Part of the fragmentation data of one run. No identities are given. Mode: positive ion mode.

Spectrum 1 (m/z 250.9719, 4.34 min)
233.154   56, 230.219   72, 229.996   58, 216.046   57, 206.878   60, 204.907   72, 203.929   57, 201.860   69, 198.874   68, 188.966   58, 161.953   59, 156.886   86, 155.012   59, 152.947   105, 151.983   73, 142.959   76, 137.969   97, 133.971   251, 133.130   61, 131.969   106, 116.961   89, 115.960   1000, 97.994   133, 97.979   76, 94.045   53, 83.052   66, 80.058   57, 45.924   62

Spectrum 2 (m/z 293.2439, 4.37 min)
239.073   85, 230.882   93, 225.873   104, 223.922   113, 219.216   88, 195.828   88, 194.850   106, 190.867   114, 179.010   84, 177.018   88, 175.147   197, 153.034   89, 141.002   150, 135.971   85, 135.081   97, 134.992   93, 133.973   199, 131.979   91, 129.093   92, 119.963   89, 118.000   138, 117.959   125, 116.964   93, 115.961   1000, 114.960   120, 107.089   146, 97.994   146, 91.059   129

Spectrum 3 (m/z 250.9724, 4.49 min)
234.178   85, 227.888   86, 211.868   113, 209.942   97, 208.884   149, 203.931   97, 192.962   97, 188.919   88, 186.929   83, 183.991   88, 170.037   105, 168.930   110, 167.915   163, 152.952   153, 150.989   91, 149.900   94, 144.993   89, 135.964   89, 133.970   321, 132.903   83, 123.975   86, 117.993   86, 117.073   100, 116.959   111, 115.960   1000, 114.962   86, 99.989   104, 98.007   101

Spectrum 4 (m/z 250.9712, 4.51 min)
217.879   64, 211.929   69, 211.041   70, 200.867   65, 193.974   86, 188.977   104, 186.930   72, 185.931   112, 174.987   61, 174.903   60, 170.961   108, 167.916   63, 164.980   68, 163.914   84, 155.966   61, 154.977   87, 152.950   63, 149.912   60, 138.968   83, 133.970   238, 125.955   60, 117.993   61, 116.961   60, 115.960   1000, 113.965   149, 99.993   70, 98.018   64, 63.932   67

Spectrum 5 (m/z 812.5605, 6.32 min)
727.417   159, 707.780   119, 553.537   658, 552.532   1000, 535.772   137, 515.127   123, 514.712   171, 454.144   129, 442.750   123, 433.492   143, 401.788   149, 386.892   149, 385.041   137, 339.255   123, 326.303   243, 305.848   161, 304.262   121, 303.125   123, 286.277   119, 284.283   149, 253.266   117, 251.245   125, 249.292   133, 210.113   155, 200.093   125, 184.072   445, 143.942   149, 61.893   133

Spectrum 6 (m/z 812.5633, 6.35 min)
810.689   77, 761.902   82, 710.235   82, 609.808   106, 580.300   74, 565.589   80, 554.549   130, 554.193   81, 553.538   339, 552.534   1000, 528.106   72, 520.709   72, 359.223   76, 327.058   71, 320.897   95, 310.307   93, 292.111   72, 281.261   87, 240.129   72, 238.256   87, 233.176   87, 202.044   71, 184.071   119, 158.964   86, 157.026   71, 149.095   71, 146.977   74, 137.009   81

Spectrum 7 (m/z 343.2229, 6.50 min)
343.225   1000, 341.324   87, 341.266   152, 341.210   302, 327.187   91, 323.183   87, 302.264   87, 296.206   93, 255.065   85, 243.197   99, 233.920   90, 233.899   90, 217.885   93, 216.026   88, 168.089   88, 163.072   191, 150.139   93, 149.142   85, 148.124   105, 146.871   90, 135.064   88, 132.082   82, 119.065   82, 114.095   87, 109.102   126, 106.040   107, 105.034   140, 104.909   99

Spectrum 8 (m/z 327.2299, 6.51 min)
327.226   1000, 325.212   315, 265.241   130, 265.147   108, 261.059   126, 251.084   104, 243.883   204, 235.907   132, 227.145   121, 220.109   112, 215.890   164, 209.091   104, 199.113   114, 187.034   103, 174.021   114, 170.993   178, 168.997   112, 161.134   112, 150.029   126, 149.023   103, 141.073   114, 119.973   139, 119.951   115, 115.969   139, 106.028   103, 101.862   108, 95.085   103, 91.057   119

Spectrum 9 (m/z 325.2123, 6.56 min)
325.216   1000, 323.158   79, 269.913   69, 259.167   74, 246.766   102, 233.898   81, 229.884   86, 227.031   78, 217.884   105, 217.035   78, 215.888   72, 213.018   78, 195.178   78, 193.029   73, 186.222   72, 185.131   76, 185.000   83, 173.105   72, 170.025   86, 165.990   78, 155.084   79, 149.990   69, 149.023   134, 135.119   73, 102.960   70, 101.027   72, 95.083   75, 95.051   72

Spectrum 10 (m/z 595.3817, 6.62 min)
595.383   1000, 592.672   94, 437.325   93, 426.986   130, 377.086   105, 340.222   97, 328.234   93, 327.235   225, 321.237   159, 320.238   107, 317.212   96, 317.116   102, 315.292   100, 315.216   114, 301.138   218, 282.279   97, 280.278   99, 225.237   108, 209.077   100, 200.105   136, 197.219   94, 187.951   108, 178.170   120, 177.847   100, 155.146   100, 149.024   144, 139.153   113, 93.070   110

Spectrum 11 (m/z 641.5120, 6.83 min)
641.506   1000, 639.403   177, 593.809   89, 561.483   89, 480.826   87, 398.996   90, 373.232   89, 360.263   90, 357.304   125, 343.220   131, 339.286   95, 337.280   89, 324.077   100, 323.283   125, 321.243   179, 309.079   90, 303.229   128, 280.269   89, 274.037   89, 210.136   93, 191.166   95, 184.106   87, 177.105   101, 161.129   101, 149.134   98, 133.107   130, 121.099   92, 95.085   188

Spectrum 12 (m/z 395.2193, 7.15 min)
349.184   255, 331.175   551, 313.166   418, 209.083   248, 199.025   572, 198.999   279, 195.065   226, 189.006   767, 187.026   214, 186.981   257, 185.010   370, 184.985   488, 174.991   787, 173.010   1000, 171.030   251, 170.993   848, 167.033   245, 160.987   276, 158.995   670, 157.016   212, 156.981   340, 154.993   220, 153.019   232, 142.998   231, 140.983   253, 131.001   473, 116.976   294, 98.973   243

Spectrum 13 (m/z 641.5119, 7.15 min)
641.514   1000, 639.462   79, 639.398   164, 636.150   79, 465.455   75, 384.350   79, 374.908   88, 372.882   79, 359.289   142, 355.180   105, 339.289   114, 324.288   75, 323.274   86, 305.248   81, 301.304   112, 295.114   79, 285.241   86, 266.287   85, 255.065   90, 225.225   97, 201.007   82, 181.132   81, 167.144   75, 167.028   88, 139.115   93, 108.090   81, 107.082   78, 98.062   78

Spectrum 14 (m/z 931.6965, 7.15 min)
931.695   1000, 915.699   299, 914.695   490, 913.685   468, 845.620   223, 844.613   462, 843.698   141, 843.610   783, 814.593   157, 791.568   323, 763.576   254, 762.587   184, 761.567   197, 691.498   141, 679.478   132, 678.485   268, 653.471   158, 651.448   264, 635.459   158, 619.462   175, 569.394   177, 567.372   140, 483.336   191, 336.229   147, 335.220   381, 333.195   152, 317.208   149, 312.238   132

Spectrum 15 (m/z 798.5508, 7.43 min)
736.617   110, 732.044   121, 708.576   102, 638.599   102, 619.629   112, 541.519   115, 540.539   173, 539.524   360, 538.517   1000, 505.517   108, 444.121   102, 376.773   106, 361.388   102, 344.285   108, 326.323   231, 317.070   113, 310.282   117, 308.216   102, 306.856   104, 286.879   108, 286.068   104, 284.285   112, 277.069   104, 254.113   110, 232.062   113, 184.959   131, 184.128   117, 105.054   125

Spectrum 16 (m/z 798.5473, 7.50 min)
658.966   99, 595.883   98, 585.150   108, 566.600   114, 551.560   96, 539.517   333, 538.517   1000, 524.147   93, 520.509   132, 461.223   96, 439.843   108, 427.124   106, 398.066   160, 341.164   108, 326.305   152, 313.289   98, 312.309   93, 312.228   103, 278.245   99, 264.265   148, 263.243   121, 227.183   103, 186.998   106, 184.072   210, 158.969   98, 144.066   130, 114.962   95, 97.104   103

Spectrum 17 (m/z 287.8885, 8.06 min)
255.911   194, 239.098   158, 234.897   160, 226.894   450, 224.902   185, 224.850   153, 208.882   457, 206.893   207, 202.872   205, 201.898   185, 200.870   403, 199.843   167, 190.875   1000, 189.884   155, 185.894   239, 183.016   185, 180.888   194, 177.021   191, 172.901   194, 172.861   430, 157.906   250, 152.950   221, 143.884   164, 141.960   250, 132.975   207, 128.874   241, 126.882   155, 113.964   234

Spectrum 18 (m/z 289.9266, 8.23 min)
231.914   105, 230.884   172, 226.891   102, 220.878   150, 209.947   299, 208.877   172, 201.891   165, 198.905   105, 190.870   177, 189.905   100, 175.906   161, 174.903   109, 172.863   146, 162.984   99, 161.862   105, 156.894   115, 156.868   153, 155.897   126, 144.866   100, 143.878   177, 143.085   99, 134.973   173, 133.972   273, 131.975   228, 116.964   114, 115.981   137, 115.960   1000, 97.969   112

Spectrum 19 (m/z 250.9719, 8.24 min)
226.911   61, 204.066   54, 196.884   48, 186.871   56, 178.994   49, 175.116   48, 168.915   52, 168.081   50, 167.916   106, 165.001   47, 163.920   48, 163.005   50, 156.891   55, 155.005   52, 152.947   104, 151.979   50, 148.945   54, 133.969   374, 131.973   75, 122.986   54, 121.023   54, 118.005   52, 117.958   63, 116.959   48, 115.961   1000, 113.964   119, 107.085   59, 97.995   55

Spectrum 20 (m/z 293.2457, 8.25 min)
280.801   119, 253.881   88, 247.957   84, 229.959   101, 227.963   88, 221.914   81, 213.844   83, 211.944   153, 210.877   87, 208.965   88, 198.880   83, 174.024   102, 161.005   93, 145.017   83, 140.997   135, 135.121   134, 133.970   340, 123.120   82, 119.955   84, 119.087   93, 117.960   175, 115.999   95, 115.960   1000, 111.948   83, 109.104   83, 103.051   87, 97.996   81, 95.086   84

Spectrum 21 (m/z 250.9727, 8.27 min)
233.947   95, 223.930   98, 201.866   86, 200.876   85, 193.983   85, 191.868   83, 185.932   114, 178.906   86, 178.094   104, 167.916   121, 165.036   104, 156.989   86, 152.946   167, 151.981   91, 149.903   126, 142.983   97, 136.979   122, 133.972   407, 128.888   81, 126.948   90, 118.000   130, 117.962   129, 115.961   1000, 114.973   86, 113.972   113, 97.992   106, 84.017   85, 69.064   81

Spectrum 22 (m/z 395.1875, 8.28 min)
393.207   291, 355.190   248, 350.869   192, 347.189   487, 337.182   241, 329.177   412, 328.163   233, 327.162   419, 312.172   222, 311.164   534, 310.808   235, 309.145   385, 303.185   224, 303.119   177, 285.168   325, 266.097   169, 264.882   171, 256.885   1000, 254.889   179, 249.073   205, 238.875   410, 236.878   207, 229.040   169, 228.892   171, 220.865   397, 219.084   165, 179.051   254, 167.039   188

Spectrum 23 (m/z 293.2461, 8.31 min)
284.832   85, 256.057   95, 244.896   96, 229.953   81, 228.858   81, 222.015   100, 205.899   81, 205.842   89, 191.144   87, 186.900   83, 183.008   86, 177.932   85, 177.015   97, 174.899   169, 173.940   81, 173.866   86, 160.997   92, 141.092   86, 137.097   82, 133.969   212, 133.099   181, 118.999   104, 117.961   183, 116.961   119, 115.961   1000, 98.999   90, 97.993   171, 65.903   92

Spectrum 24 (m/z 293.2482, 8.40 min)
245.224   160, 227.957   139, 212.954   104, 212.885   96, 211.940   141, 190.879   166, 187.983   126, 184.870   90, 174.142   109, 173.133   92, 172.856   98, 166.167   90, 161.885   92, 155.977   170, 152.955   92, 151.988   90, 151.036   117, 140.997   124, 137.104   123, 135.115   92, 133.973   315, 123.116   101, 119.954   204, 117.998   98, 117.959   325, 115.961   1000, 107.085   92, 97.992   135

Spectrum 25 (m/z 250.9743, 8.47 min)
227.953   92, 217.979   89, 209.914   86, 208.950   86, 206.821   86, 203.935   137, 199.940   85, 189.956   83, 188.996   101, 180.887   89, 178.927   86, 168.927   83, 166.077   101, 163.020   83, 162.969   106, 160.913   94, 152.949   89, 151.885   83, 133.970   355, 132.963   92, 128.899   93, 125.964   93, 116.964   111, 115.960   1000, 114.965   142, 114.950   86, 113.969   130, 98.987   132

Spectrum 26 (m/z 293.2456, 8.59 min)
248.872   79, 248.020   105, 236.799   80, 227.953   84, 219.216   111, 217.862   106, 211.948   117, 207.164   79, 203.184   78, 173.953   84, 171.865   87, 164.149   93, 163.030   79, 149.133   91, 141.024   96, 141.002   79, 140.951   84, 137.093   84, 135.124   103, 134.969   82, 133.970   162, 133.103   147, 121.102   115, 117.961   151, 116.966   84, 115.962   1000, 100.935   79, 95.052   102

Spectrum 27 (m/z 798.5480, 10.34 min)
776.433   104, 761.347   143, 727.416   101, 676.875   113, 620.521   107, 539.518   304, 538.519   1000, 537.608   119, 522.211   123, 520.512   126, 489.196   118, 471.191   111, 363.784   107, 359.121   104, 348.410   109, 346.913   107, 345.899   109, 339.192   97, 326.302   109, 326.070   125, 313.282   177, 290.899   101, 218.026   114, 213.155   99, 209.088   101, 177.166   101, 121.104   97, 95.087   99

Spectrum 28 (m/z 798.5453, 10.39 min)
625.875   94, 613.854   100, 579.381   87, 540.541   146, 539.519   279, 538.516   1000, 536.507   95, 534.520   87, 516.269   91, 462.946   97, 430.290   94, 408.128   98, 399.325   100, 376.322   86, 367.132   86, 327.311   124, 326.306   267, 312.295   95, 308.981   97, 308.300   146, 283.281   110, 259.055   94, 237.227   86, 213.094   92, 176.096   87, 159.115   92, 144.080   91, 119.050   87

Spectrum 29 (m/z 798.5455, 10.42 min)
777.385   82, 540.510   230, 539.600   78, 539.521   545, 538.519   1000, 535.729   79, 520.963   96, 452.277   79, 434.171   75, 429.973   95, 411.189   89, 385.208   77, 366.112   78, 327.219   79, 326.295   125, 324.256   74, 312.297   90, 300.173   75, 294.276   75, 246.906   119, 237.239   86, 198.147   85, 184.074   128, 133.094   100, 119.086   112, 106.011   95, 100.076   86, 95.083   85

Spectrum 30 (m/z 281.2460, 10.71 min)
253.154   87, 237.811   122, 219.911   97, 217.876   85, 212.114   85, 197.095   97, 191.078   86, 190.101   93, 183.010   99, 180.096   89, 175.087   89, 167.015   103, 151.038   106, 150.026   295, 149.135   90, 149.024   1000, 139.112   142, 122.105   86, 121.962   89, 121.027   90, 119.112   117, 111.078   95, 109.105   109, 98.105   89, 97.101   83, 95.102   92, 93.070   97, 91.054   82

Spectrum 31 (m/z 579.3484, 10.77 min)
579.346   1000, 576.419   144, 562.548   124, 507.247   87, 383.898   88, 381.203   104, 372.165   97, 333.022   110, 324.259   97, 323.279   85, 315.138   162, 301.153   125, 280.151   87, 270.285   122, 269.293   91, 242.014   104, 239.079   93, 227.171   91, 199.000   88, 187.071   94, 185.203   96, 184.071   135, 177.163   85, 173.005   90, 168.150   85, 162.906   131, 146.072   102, 109.089   121

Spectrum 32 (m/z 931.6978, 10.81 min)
931.698   1000, 929.678   191, 915.683   133, 914.682   239, 913.689   261, 860.612   124, 845.618   117, 844.598   384, 843.601   718, 832.612   108, 791.579   128, 789.566   155, 779.572   177, 762.579   192, 761.570   136, 679.481   184, 653.483   149, 633.489   142, 620.467   121, 619.467   153, 567.349   124, 563.371   133, 501.336   112, 486.351   141, 483.339   173, 335.216   150, 333.202   145, 317.210   170

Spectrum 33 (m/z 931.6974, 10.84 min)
931.708   1000, 929.674   195, 914.698   428, 913.693   392, 845.618   348, 844.616   476, 843.615   908, 842.607   172, 792.578   161, 779.567   176, 761.590   342, 679.482   184, 678.478   306, 654.471   193, 653.461   189, 652.843   168, 651.460   189, 635.442   239, 597.492   189, 597.485   210, 593.358   170, 555.358   164, 462.361   164, 317.208   170, 278.225   250, 277.215   208, 249.232   157, 127.115   166

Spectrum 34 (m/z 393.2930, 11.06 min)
355.258   66, 318.160   68, 313.170   83, 239.051   68, 229.110   63, 203.036   69, 199.027   66, 198.999   62, 197.090   62, 195.075   91, 189.004   94, 187.025   104, 185.007   178, 177.039   63, 176.994   66, 174.988   214, 173.007   73, 171.031   69, 170.994   116, 167.035   73, 153.023   79, 150.055   83, 150.026   170, 149.023   1000, 145.018   95, 139.000   64, 124.008   63, 116.994   69

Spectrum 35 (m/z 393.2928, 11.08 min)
323.271   116, 300.182   110, 239.060   111, 203.023   103, 198.999   119, 189.009   185, 185.010   134, 179.033   113, 174.988   324, 173.008   461, 171.023   137, 170.994   445, 169.027   195, 167.034   129, 158.994   165, 155.086   124, 154.994   108, 153.021   189, 149.023   1000, 142.998   252, 140.005   118, 139.075   118, 132.985   108, 125.066   123, 122.035   103, 116.972   173, 107.088   135, 98.063   103

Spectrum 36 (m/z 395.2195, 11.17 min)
349.185   278, 331.175   274, 313.162   416, 199.025   278, 198.999   289, 191.004   225, 189.003   717, 187.027   253, 187.008   248, 186.982   241, 185.009   437, 184.985   595, 177.003   377, 176.986   419, 174.990   1000, 173.010   999, 172.988   399, 170.995   818, 167.036   404, 160.991   228, 158.994   378, 156.979   457, 153.021   245, 145.017   532, 131.000   321, 126.968   341, 116.975   332, 115.966   307

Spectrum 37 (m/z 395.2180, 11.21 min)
331.175   237, 313.165   470, 209.085   203, 203.015   238, 199.023   262, 199.000   199, 191.000   214, 189.004   756, 187.022   287, 185.010   374, 184.984   270, 181.050   265, 176.985   434, 174.989   1000, 173.010   590, 172.988   427, 171.027   227, 170.993   509, 167.035   187, 158.994   594, 157.017   206, 156.976   320, 153.023   217, 142.997   290, 140.982   292, 131.000   314, 116.972   254, 115.964   292

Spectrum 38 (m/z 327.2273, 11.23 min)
327.226   1000, 325.216   153, 305.919   127, 275.195   116, 264.887   112, 263.891   123, 243.886   221, 238.915   127, 235.892   206, 234.911   133, 233.900   413, 231.865   156, 230.893   177, 228.892   155, 223.866   146, 216.883   162, 215.889   374, 207.114   140, 202.873   144, 202.011   146, 192.874   206, 173.132   114, 142.977   114, 131.030   122, 126.968   151, 125.921   114, 117.962   171, 116.973   131

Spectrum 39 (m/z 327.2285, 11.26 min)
327.228   1000, 325.218   237, 280.903   155, 269.164   182, 263.889   228, 261.895   232, 256.880   264, 253.963   174, 248.892   157, 245.875   412, 244.876   252, 243.888   283, 240.869   194, 235.893   269, 233.898   295, 230.867   269, 229.200   165, 222.862   232, 220.862   196, 217.884   249, 212.872   165, 210.888   320, 202.867   196, 197.014   167, 196.888   155, 192.870   395, 159.024   155, 118.964   259

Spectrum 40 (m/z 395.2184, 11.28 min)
349.185   258, 331.175   423, 315.163   198, 313.163   433, 203.020   333, 199.025   212, 195.064   212, 191.002   474, 189.005   786, 185.010   450, 184.981   248, 181.051   274, 177.002   310, 176.984   582, 174.990   1000, 173.010   589, 170.995   419, 169.021   264, 160.990   345, 158.994   294, 157.015   343, 156.980   393, 152.997   327, 145.017   327, 143.000   193, 130.999   407, 126.970   290, 116.974   200

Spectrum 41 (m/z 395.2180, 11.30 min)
331.175   374, 315.164   405, 313.165   345, 213.037   276, 207.066   441, 203.019   350, 201.021   297, 199.017   292, 191.003   314, 189.004   1000, 187.020   295, 187.004   341, 185.009   477, 184.984   360, 181.050   437, 177.004   307, 176.982   288, 174.990   823, 173.012   710, 170.993   983, 160.991   312, 158.995   496, 157.015   460, 156.980   353, 155.031   297, 147.014   300, 145.015   360, 116.971   381

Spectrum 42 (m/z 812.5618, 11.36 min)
661.156   78, 654.645   104, 613.472   81, 611.583   144, 606.506   77, 585.018   79, 554.536   107, 553.539   433, 552.529   1000, 535.203   94, 534.522   153, 516.124   82, 455.417   79, 398.887   97, 384.391   78, 352.032   89, 334.245   92, 329.718   94, 326.302   105, 311.865   91, 306.274   78, 265.269   79, 261.205   76, 210.123   94, 189.115   84, 184.075   208, 174.112   88, 167.038   89

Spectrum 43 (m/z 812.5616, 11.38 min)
694.574   109, 627.509   109, 627.165   91, 554.539   142, 553.535   509, 552.529   1000, 552.240   98, 534.591   104, 464.322   92, 451.299   101, 423.160   98, 371.114   115, 340.325   91, 327.305   94, 326.345   115, 326.305   216, 321.244   98, 308.295   153, 302.134   94, 226.218   95, 217.116   100, 216.025   95, 184.073   373, 169.004   101, 133.089   89, 111.091   104, 110.098   103, 77.956   101

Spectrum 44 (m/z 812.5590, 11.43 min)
811.046   88, 636.626   77, 598.387   66, 554.533   124, 553.542   424, 552.531   1000, 548.565   66, 539.247   62, 530.403   60, 489.448   65, 487.423   60, 479.094   64, 405.340   67, 346.948   64, 326.302   234, 314.292   60, 292.973   66, 289.131   67, 266.302   75, 264.269   63, 258.239   67, 254.106   62, 223.093   60, 184.886   61, 184.073   125, 168.026   67, 136.123   66, 111.122   61

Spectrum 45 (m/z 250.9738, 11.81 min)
249.226   92, 240.875   90, 232.175   97, 226.947   135, 203.940   92, 203.879   198, 199.874   88, 196.921   97, 193.922   90, 192.929   124, 191.078   93, 183.945   90, 183.920   122, 170.923   90, 168.926   163, 167.920   223, 153.132   115, 151.985   135, 133.970   361, 131.976   203, 131.931   135, 118.957   104, 117.959   124, 116.961   88, 115.962   1000, 113.963   208, 97.995   113, 46.929   113

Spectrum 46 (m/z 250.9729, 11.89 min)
247.873   101, 209.940   88, 204.132   92, 203.939   88, 194.926   91, 193.007   104, 185.926   136, 175.941   91, 174.898   85, 173.867   92, 167.917   92, 167.855   91, 165.832   94, 159.035   92, 152.968   84, 149.908   204, 139.855   89, 135.974   92, 133.972   180, 128.881   96, 122.990   96, 117.962   243, 117.063   88, 116.971   132, 115.962   1000, 112.958   84, 109.973   91, 97.994   204

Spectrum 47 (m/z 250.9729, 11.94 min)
225.885   59, 223.861   61, 208.945   60, 205.879   70, 185.926   57, 185.087   61, 184.865   65, 178.925   62, 177.913   79, 177.881   57, 174.192   85, 170.968   60, 167.952   59, 157.056   61, 146.101   74, 137.892   71, 135.971   60, 134.979   58, 128.897   61, 117.959   55, 116.960   145, 115.961   1000, 113.965   135, 99.987   100, 98.999   67, 97.964   59, 97.893   54, 90.911   100

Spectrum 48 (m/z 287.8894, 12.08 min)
248.900   148, 237.903   169, 236.878   155, 228.897   183, 226.892   252, 225.883   208, 220.880   224, 208.885   570, 203.175   137, 202.871   359, 201.868   171, 200.866   164, 196.880   151, 192.915   266, 191.874   194, 190.872   1000, 188.878   171, 187.143   188, 181.901   160, 175.019   136, 174.900   342, 172.865   334, 171.870   208, 164.893   125, 129.902   136, 127.863   164, 126.878   137, 113.963   188

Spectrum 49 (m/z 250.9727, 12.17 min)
229.072   76, 228.104   66, 219.891   70, 213.872   74, 206.975   113, 204.949   70, 204.913   66, 196.914   70, 195.908   71, 185.928   189, 177.915   68, 167.953   82, 167.938   72, 165.964   68, 152.034   72, 140.874   70, 139.886   74, 137.967   74, 133.970   384, 132.964   72, 131.977   66, 127.952   65, 124.973   70, 116.963   168, 115.960   1000, 113.964   78, 97.996   97, 93.009   69

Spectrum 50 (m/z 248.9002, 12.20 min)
227.093   104, 217.805   111, 217.075   90, 216.907   82, 209.942   91, 203.933   152, 192.865   104, 188.872   88, 188.002   88, 185.927   87, 182.057   87, 177.883   84, 169.871   87, 167.924   198, 167.862   85, 162.900   82, 159.005   172, 156.978   82, 154.890   99, 133.971   425, 131.971   166, 125.044   122, 118.000   82, 115.960   1000, 115.932   91, 113.964   126, 112.847   107, 98.957   88

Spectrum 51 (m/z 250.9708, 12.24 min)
237.052   70, 223.884   67, 209.936   69, 209.875   69, 206.973   74, 197.886   76, 192.099   69, 189.069   71, 179.121   70, 177.913   73, 172.898   67, 170.962   71, 168.919   67, 167.915   76, 165.000   78, 156.898   67, 133.971   305, 132.967   70, 118.997   65, 118.965   73, 118.924   68, 118.006   76, 117.959   123, 115.960   1000, 113.963   158, 108.956   76, 99.987   78, 88.883   68

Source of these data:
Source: Homo sapiens
Mass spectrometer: maXis
Study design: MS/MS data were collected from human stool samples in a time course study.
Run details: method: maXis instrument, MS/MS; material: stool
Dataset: Human Stool Study from Human Stool
Tags: Human, Time Course, Stool
